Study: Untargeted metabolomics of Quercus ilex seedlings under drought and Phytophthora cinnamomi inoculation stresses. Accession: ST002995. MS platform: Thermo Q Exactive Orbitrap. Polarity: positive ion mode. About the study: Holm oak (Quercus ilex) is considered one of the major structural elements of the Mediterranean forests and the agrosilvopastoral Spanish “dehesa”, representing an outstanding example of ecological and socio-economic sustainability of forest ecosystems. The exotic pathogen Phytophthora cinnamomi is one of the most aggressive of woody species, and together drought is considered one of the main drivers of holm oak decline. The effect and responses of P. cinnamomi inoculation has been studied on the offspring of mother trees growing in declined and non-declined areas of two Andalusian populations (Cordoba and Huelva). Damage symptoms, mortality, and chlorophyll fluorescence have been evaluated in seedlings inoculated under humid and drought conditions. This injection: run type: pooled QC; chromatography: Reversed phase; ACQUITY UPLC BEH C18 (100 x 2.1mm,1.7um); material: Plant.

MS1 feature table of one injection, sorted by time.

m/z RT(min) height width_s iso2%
172.0965 0.50 1.4e6 2 -
187.1073 0.50 1.4e6 2 -
219.0859 0.50 1.4e6 2 -
183.0682 0.50 8.1e6 3 -
133.0493 0.50 5.1e6 9 -
197.0475 0.50 4.4e6 3 -
220.1176 0.50 4.1e6 2 -
93.0333 0.50 4.0e6 3 -
198.0757 0.50 3.8e6 2 -
268.1027 0.50 3.8e6 4 -
199.0633 0.50 3.7e6 3 -
202.1070 0.50 3.4e6 3 -
156.0652 0.50 3.3e6 4 -
153.0543 0.50 3.1e6 4 -
497.0916 0.50 2.8e6 3 -
233.1127 0.50 2.5e6 2 -
242.1017 0.50 2.4e6 2 -
134.0595 0.50 2.3e6 3 -
238.0917 0.50 2.3e6 6 -
189.0502 0.50 2.2e6 3 -
232.1175 0.50 2.2e6 2 -
181.0525 0.50 2.1e6 3 -
335.0390 0.50 1.9e6 2 -
305.0651 0.50 1.9e6 3 -
227.0579 0.50 1.7e6 2 -
359.1001 0.50 1.7e6 3 -
179.0910 0.50 1.4e6 4 -
611.1387 0.50 1.3e6 3 -
162.0758 0.51 6.3e6 5 -
149.0442 0.51 5.6e6 5 -
321.1152 0.51 3.4e6 9 -
867.2119 0.51 3.2e6 2 -
125.0232 0.51 2.5e6 7 -
265.0913 0.51 2.3e6 4 -
158.1536 0.51 2.2e6 2 -
153.0577 0.51 1.8e6 3 -
649.2177 0.51 1.7e6 3 -
315.0706 0.51 1.5e6 3 -
107.0701 0.51 1.5e6 10 -
291.0843 0.51 1.2e7 3 -
173.0554 0.51 7.8e6 4 -
241.0737 0.51 5.1e6 3 -
289.0690 0.51 3.9e6 3 -
262.1281 0.51 3.8e6 3 -
109.0646 0.51 2.3e6 4 -
263.0878 0.51 1.9e6 3 -
189.0759 0.51 1.4e6 3 -
293.0980 0.51 1.3e6 5 -
238.1281 0.52 6.4e6 5 -
113.0343 0.52 5.1e6 3 -
158.0809 0.52 3.8e6 4 -
171.0650 0.52 3.7e6 5 -
131.0102 0.52 3.3e6 3 -
298.1492 0.52 3.2e6 3 -
226.1280 0.52 2.9e6 3 -
128.0703 0.52 2.8e6 5 -
172.0601 0.52 2.8e6 4 -
300.1437 0.52 2.6e6 3 -
160.0601 0.52 2.5e6 3 -
245.0763 0.52 2.1e6 3 -
155.0336 0.52 1.6e6 8 -
188.0914 0.52 8.3e6 4 -
72.0806 0.52 6.4e6 3 -
310.1491 0.52 5.2e6 3 -
274.0917 0.52 3.5e6 3 -
307.0802 0.52 2.4e6 4 -
206.0656 0.52 2.3e6 4 -
79.0210 0.52 2.1e6 7 -
189.1232 0.52 1.7e6 4 -
372.1494 0.52 1.3e6 4 -
300.1286 0.53 2.6e6 7 -
228.1074 0.53 2.4e6 3 -
212.0916 0.53 2.4e6 3 -
328.1597 0.53 1.9e6 5 -
123.0472 0.53 1.5e6 3 -
426.0447 0.53 1.4e6 3 -
595.1438 0.53 4.2e6 3 -
284.0985 0.53 2.1e6 3 -
152.0564 0.53 1.5e6 3 -
200.0550 0.53 1.5e6 3 -
256.1386 0.53 1.4e6 4 -
344.1336 0.54 4.4e6 3 -
305.0842 0.54 3.5e6 7 -
345.0791 0.54 3.4e6 6 -
275.0736 0.54 2.2e6 3 -
211.0634 0.54 2.8e6 3 -
340.1234 0.55 3.9e6 5 -
189.0727 0.55 2.3e6 3 -
193.0632 0.55 1.9e6 1 -
159.0628 0.56 6.2e6 7 -
291.9872 0.56 2.3e6 4 -
173.0414 0.57 1.7e6 5 -
157.0105 0.58 1.1e7 3 -
322.1122 0.58 1.7e6 5 -
205.9870 0.58 1.3e6 4 -
233.9454 0.59 1.7e6 3 -
124.0392 0.60 1.0e7 7 -
89.0595 0.60 6.6e6 9 -
102.1276 0.65 2.9e6 4 -
119.0188 0.65 1.3e6 175 -
123.0551 0.65 3.4e6 9 -
185.0414 0.65 1.7e6 6 -
229.1544 0.66 7.3e6 5 -
222.0605 0.67 1.6e6 4 -
143.0677 0.68 4.5e6 11 -
85.0646 0.68 4.2e6 13 -
103.0752 0.68 2.0e6 13 -
196.0577 0.69 1.3e6 11 -
150.0774 0.70 2.1e6 4 -
210.0606 0.70 7.1e6 6 -
241.1543 0.70 2.4e6 13 -
193.0341 0.70 2.1e6 6 -
129.0180 0.71 5.8e6 8 -
139.0024 0.71 3.5e6 7 -
147.0286 0.71 3.3e6 7 -
291.9509 0.71 2.4e6 6 -
102.9701 0.71 1.8e6 14 -
149.0023 0.71 1.8e6 173 -
157.0131 0.71 1.4e6 6 -
175.0234 0.71 3.0e6 6 -
111.0075 0.71 1.4e6 6 -
152.0704 0.72 3.6e6 5 -
275.0734 0.72 2.4e6 6 -
84.0442 0.73 1.7e6 13 -
332.1336 0.74 7.3e6 5 -
259.0922 0.74 3.1e6 5 -
111.0231 0.74 1.7e6 130 -
152.0316 0.75 3.1e6 12 -
195.0862 0.80 2.3e6 14 -
240.1438 0.81 4.1e6 8 -
376.1597 0.81 1.3e6 5 -
177.0755 0.82 2.3e6 23 -
136.0756 0.84 1.1e7 11 -
123.0438 0.84 4.2e6 16 -
119.0490 0.84 2.1e6 12 -
147.0438 0.85 2.5e6 13 -
207.0861 0.86 1.8e6 15 -
74.0599 0.87 1.3e6 10 -
138.0912 0.87 1.1e7 7 -
101.0232 0.87 4.0e6 8 -
115.0388 0.87 3.2e6 7 -
229.0679 0.87 1.9e6 8 -
231.0836 0.88 7.0e6 14 -
226.1282 0.88 3.4e6 9 -
261.0367 0.88 1.6e6 15 -
314.0914 0.89 1.3e6 5 -
169.0467 0.92 3.1e6 10 -
171.0286 0.93 2.6e6 2 -
186.0758 0.93 1.4e6 8 -
143.0337 0.94 3.0e6 13 -
102.9701 0.94 1.9e6 9 -
102.9701 0.98 1.9e6 4 -
268.1037 0.98 3.5e6 8 -
319.0996 0.98 1.7e6 13 -
129.0181 0.99 2.2e6 8 -
151.0388 1.00 1.5e6 9 -
161.0111 1.01 6.5e6 6 31
171.0285 1.01 2.6e6 5 -
157.0494 1.02 3.4e6 45 -
102.9701 1.02 1.9e6 2 -
202.0708 1.03 1.9e6 13 -
649.2180 1.03 1.5e6 6 -
86.0963 1.04 8.3e6 8 -
342.1156 1.04 1.4e6 7 -
171.0287 1.04 3.6e6 2 -
284.0987 1.06 4.3e6 7 -
302.0868 1.08 3.0e6 7 -
152.0565 1.08 2.1e6 7 -
179.0700 1.08 6.8e6 18 -
137.0595 1.08 4.7e6 18 -
237.0730 1.08 4.5e6 6 -
286.0919 1.08 3.3e6 13 -
73.0647 1.08 2.3e6 183 -
102.9701 1.08 2.1e6 2 -
212.0915 1.08 1.7e6 6 -
197.0807 1.09 1.9e6 17 -
116.9857 1.09 2.6e6 46 -
294.1544 1.11 3.9e6 13 -
201.0730 1.13 2.1e6 10 -
184.0602 1.13 3.1e6 13 -
221.0918 1.16 2.0e6 9 -
367.0631 1.16 2.9e6 7 -
153.0179 1.17 2.5e6 8 -
188.0915 1.19 8.8e6 14 -
170.0809 1.19 2.3e6 14 -
220.0813 1.22 1.8e6 12 -
935.0776 1.24 1.8e6 7 17
131.0701 1.28 2.0e6 20 -
289.0891 1.32 1.5e6 14 -
115.0388 1.37 1.4e6 43 -
383.1444 1.38 3.3e6 8 -
227.0911 1.38 3.5e6 21 -
867.2121 1.40 2.1e6 10 -
173.0779 1.40 1.7e6 16 -
158.0810 1.53 1.5e6 14 -
286.0919 1.55 3.3e6 13 -
166.0497 1.55 3.1e6 8 -
113.9635 1.55 1.7e6 135 -
345.0813 1.60 5.0e6 8 -
129.0544 1.63 7.0e6 4 -
156.0653 1.72 3.1e6 10 -
116.9857 1.72 2.6e6 28 -
129.0544 1.75 6.9e6 3 -
141.0520 1.75 1.6e6 8 -
129.0544 1.80 7.3e6 3 -
167.9713 1.82 2.0e6 124 -
179.0700 1.82 1.8e6 10 -
399.1257 1.83 2.2e6 9 -
394.1703 1.83 1.4e6 6 -
129.0544 1.84 6.8e6 3 -
137.0595 1.85 2.3e6 14 -
139.0387 1.86 4.6e6 24 -
305.0652 1.89 5.3e6 12 6
103.0540 1.89 1.3e6 9 -
129.0544 1.92 6.7e6 6 -
159.0129 1.92 3.4e6 158 -
596.1473 1.93 4.0e6 23 -
129.0544 1.97 6.2e6 1 -
319.0996 1.99 1.8e6 9 -
129.0544 1.99 6.4e6 2 -
129.0544 2.04 6.2e6 2 -
139.0752 2.06 2.0e6 14 -
177.9556 2.11 1.7e6 125 -
184.9853 2.11 1.6e6 152 -
116.9857 2.11 2.9e6 21 -
229.9271 2.12 2.1e6 102 -
149.9608 2.13 7.1e6 126 -
172.9768 2.13 6.7e6 134 -
102.9701 2.14 2.5e6 118 -
328.1387 2.14 1.5e6 13 -
129.0544 2.15 5.9e6 3 -
161.9693 2.15 1.5e6 140 -
129.0544 2.17 6.7e6 2 -
145.0857 2.17 6.1e6 12 -
167.0675 2.17 4.0e6 12 -
127.0752 2.17 2.0e6 12 -
103.0388 2.17 1.6e6 13 -
116.9857 2.18 2.9e6 4 -
197.0807 2.20 4.7e6 9 -
209.0806 2.21 3.1e6 14 -
429.1361 2.21 2.5e6 8 -
227.0910 2.21 2.0e6 14 -
424.1807 2.21 1.5e6 9 -
171.0285 2.22 2.2e6 16 -
129.0544 2.23 5.7e6 2 -
116.9857 2.25 2.9e6 5 -
116.9857 2.27 2.9e6 2 -
143.9588 2.28 1.4e6 156 -
181.9869 2.30 3.9e6 166 -
214.0893 2.30 2.3e6 513 -
129.0544 2.33 6.0e6 4 -
161.9811 2.35 1.4e6 170 -
327.0707 2.40 2.3e6 6 -
129.0544 2.40 6.1e6 4 -
129.0544 2.45 5.4e6 2 -
200.0916 2.47 7.1e6 9 -
134.9963 2.47 2.0e6 106 -
180.0628 2.49 6.1e6 13 -
203.1388 2.49 1.8e6 15 -
112.0755 2.50 1.5e6 15 -
137.0595 2.53 1.4e6 10 -
185.0418 2.55 5.0e6 9 -
104.9632 2.55 3.0e6 173 -
134.9963 2.55 2.1e6 5 -
123.0438 2.55 1.6e6 10 -
153.0545 2.55 1.3e6 9 -
175.0363 2.55 1.5e6 9 -
113.0595 2.56 2.2e6 9 -
171.0651 2.58 1.3e6 6 -
355.0995 2.58 1.3e6 5 -
177.9920 2.63 1.8e6 160 -
347.1308 2.64 1.5e6 4 -
303.0860 2.65 4.5e6 4 -
134.9963 2.67 2.3e6 4 -
157.0832 2.68 1.8e6 8 -
220.1177 2.68 7.2e6 9 -
281.1064 2.69 3.7e6 5 4
817.1087 2.71 1.6e6 4 11
134.9963 2.74 2.3e6 3 -
134.9963 2.76 2.4e6 1 -
453.1385 2.77 1.4e6 5 -
437.1073 2.78 5.2e6 4 4
443.1589 2.81 1.4e6 3 -
482.1287 2.84 4.6e6 4 3
313.0550 2.84 4.3e6 4 -
487.0841 2.84 3.0e6 5 5
421.0759 2.84 1.9e6 3 -
753.1653 2.84 1.8e6 3 12
465.1022 2.84 1.8e6 4 -
447.0916 2.84 1.3e6 4 -
134.9963 2.85 2.7e6 2 -
217.1043 2.85 2.0e6 6 -
134.9962 2.86 2.8e6 1 -
169.0493 2.86 2.2e6 7 -
145.0857 2.89 5.7e6 6 -
167.0675 2.89 3.5e6 6 -
127.0752 2.89 2.2e6 7 -
206.0447 2.90 1.2e7 8 -
134.9963 2.91 2.7e6 5 -
213.0755 2.92 1.6e6 7 -
298.1494 2.96 1.4e6 6 -
883.2067 2.96 1.4e6 5 20
303.1047 2.97 2.9e6 6 -
132.9581 2.97 2.7e6 175 -
150.9686 2.97 1.7e6 203 -
141.9584 2.98 2.3e6 223 -
368.0972 2.98 6.3e6 3 3
157.0833 2.99 5.0e6 6 -
134.9963 2.99 2.8e6 4 -
595.1439 2.99 2.6e6 4 8
404.1546 3.02 3.4e6 4 -
332.1336 3.02 1.7e6 4 -
440.1337 3.03 1.7e6 3 -
384.1145 3.03 1.3e6 4 -
129.0544 3.05 5.1e6 44 -
102.1276 3.05 2.2e6 5 -
421.1124 3.05 1.8e6 10 -
591.1492 3.05 1.6e6 3 -
347.1309 3.05 1.3e6 6 -
427.1019 3.07 2.5e6 7 -
151.0388 3.07 1.7e6 11 -
229.1067 3.10 2.1e6 3 -
867.2119 3.11 3.9e6 4 16
465.1022 3.11 2.0e6 8 -
452.1180 3.11 1.4e6 4 -
367.1495 3.14 4.2e6 6 -
272.1965 3.14 3.8e6 3 -
783.2387 3.14 2.9e6 4 12
132.0805 3.14 2.0e6 4 -
146.0598 3.15 4.1e6 4 -
159.0914 3.15 3.0e6 5 -
144.0806 3.15 2.3e6 5 -
589.2020 3.15 2.3e6 3 8
118.0649 3.15 2.3e6 5 -
231.1699 3.15 2.5e6 6 -
102.9700 3.15 1.8e6 7 -
407.0943 3.16 2.1e6 7 -
385.1123 3.16 2.1e6 6 -
430.1701 3.16 2.0e6 3 -
141.0544 3.16 1.8e6 5 -
402.1388 3.16 1.6e6 4 -
421.1674 3.18 1.9e6 8 -
134.9962 3.19 2.9e6 4 -
102.0912 3.21 5.6e6 4 -
192.0652 3.22 3.2e6 4 -
601.1308 3.24 6.2e6 4 8
577.1334 3.24 2.3e6 5 -
156.1017 3.24 2.1e6 5 -
539.1865 3.24 1.6e6 4 -
578.1396 3.24 1.5e6 21 -
245.0441 3.24 1.4e6 4 -
234.2061 3.26 1.6e6 4 -
102.9700 3.26 1.4e6 1 -
153.1272 3.26 1.1e7 4 -
206.1748 3.26 2.4e6 4 -
188.1642 3.26 1.5e6 5 -
135.1166 3.27 6.5e6 4 -
211.1302 3.27 2.9e6 4 -
134.9962 3.27 2.9e6 2 -
247.0597 3.29 1.7e6 5 -
134.9962 3.30 3.1e6 1 -
157.0832 3.30 2.8e6 4 -
102.9700 3.31 1.7e6 4 -
361.1100 3.31 3.8e6 5 -
227.1250 3.31 2.6e6 4 -
185.0779 3.31 2.4e6 4 -
169.1220 3.31 2.0e6 5 -
144.0806 3.36 4.5e6 4 -
102.9701 3.36 1.6e6 3 -
437.1072 3.36 1.5e6 3 -
251.0887 3.36 5.1e6 4 -
333.1152 3.36 2.7e6 4 14
137.0595 3.36 2.3e6 7 -
196.0027 3.37 4.2e6 84 -
134.9963 3.37 3.2e6 4 -
311.1598 3.37 3.0e6 5 -
243.0861 3.38 3.0e6 5 -
265.0679 3.38 1.3e6 5 -
391.1018 3.39 1.5e6 5 -
134.9963 3.39 3.3e6 5 -
307.1682 3.41 2.5e6 4 -
377.1413 3.42 2.5e6 4 -
302.1231 3.43 1.2e7 4 -
324.1051 3.43 6.3e6 5 -
87.0803 3.43 4.7e6 43 -
149.0119 3.43 4.0e6 29 -
136.0731 3.43 3.6e6 3 -
373.1827 3.43 1.7e6 4 -
427.1205 3.43 1.4e6 4 -
495.1677 3.44 4.6e6 4 -
593.1282 3.44 1.7e6 5 -
347.1809 3.44 1.6e6 4 -
374.1439 3.45 5.8e6 3 -
146.0598 3.45 1.6e6 3 -
411.0892 3.45 1.3e6 3 -
211.0573 3.45 2.7e6 3 -
281.0991 3.46 2.6e6 3 -
402.1543 3.46 1.5e6 2 -
634.0757 3.47 2.4e6 4 10
317.1020 3.47 1.5e6 6 -
